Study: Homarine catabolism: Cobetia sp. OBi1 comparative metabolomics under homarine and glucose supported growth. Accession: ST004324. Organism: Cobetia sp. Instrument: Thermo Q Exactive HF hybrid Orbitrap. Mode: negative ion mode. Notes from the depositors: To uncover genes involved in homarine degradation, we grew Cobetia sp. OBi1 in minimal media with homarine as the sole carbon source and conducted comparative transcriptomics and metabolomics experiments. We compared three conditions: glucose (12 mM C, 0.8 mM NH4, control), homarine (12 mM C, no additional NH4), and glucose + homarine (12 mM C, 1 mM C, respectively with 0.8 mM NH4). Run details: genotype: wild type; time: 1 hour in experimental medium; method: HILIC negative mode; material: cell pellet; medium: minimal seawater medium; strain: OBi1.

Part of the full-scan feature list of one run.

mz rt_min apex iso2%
82.029 17.33 4.7e5 -
96.976 17.37 3.1e5 -
112.998 17.37 2.8e5 -
61.987 17.38 1.4e6 -
96.959 17.45 4.9e6 -
118.941 17.45 3.3e5 -
146.045 17.45 3.0e5 -
123.901 17.45 2.8e5 -
121.051 17.52 2.9e5 -
131.035 17.57 4.3e5 -
95.024 17.57 3.4e5 -
123.055 17.57 3.2e5 -
90.970 17.57 2.8e5 -
132.056 17.59 1.0e6 -
136.051 17.59 5.6e5 -
122.035 17.59 4.6e5 -
120.056 17.59 4.1e5 -
105.045 17.59 3.7e5 -
130.040 17.59 3.1e5 -
107.024 17.59 3.0e5 -
121.051 17.59 2.9e5 -
96.976 17.59 2.9e5 -
81.045 17.61 3.4e5 -
100.985 17.70 3.7e5 -
96.976 17.70 3.0e5 -
90.970 17.70 2.8e5 -
96.976 17.77 2.9e5 -
96.976 17.84 2.9e5 -
61.987 17.96 1.1e6 -
122.035 17.96 3.5e5 -
95.979 17.98 4.3e5 -
137.940 17.98 3.3e5 -
96.976 17.98 2.8e5 -
135.944 18.02 8.9e5 -
90.970 18.02 2.8e5 -
122.035 18.09 4.0e5 -
96.976 18.09 3.0e5 -
96.959 18.25 4.8e6 -
96.969 18.25 1.6e6 -
61.987 18.25 1.4e6 -
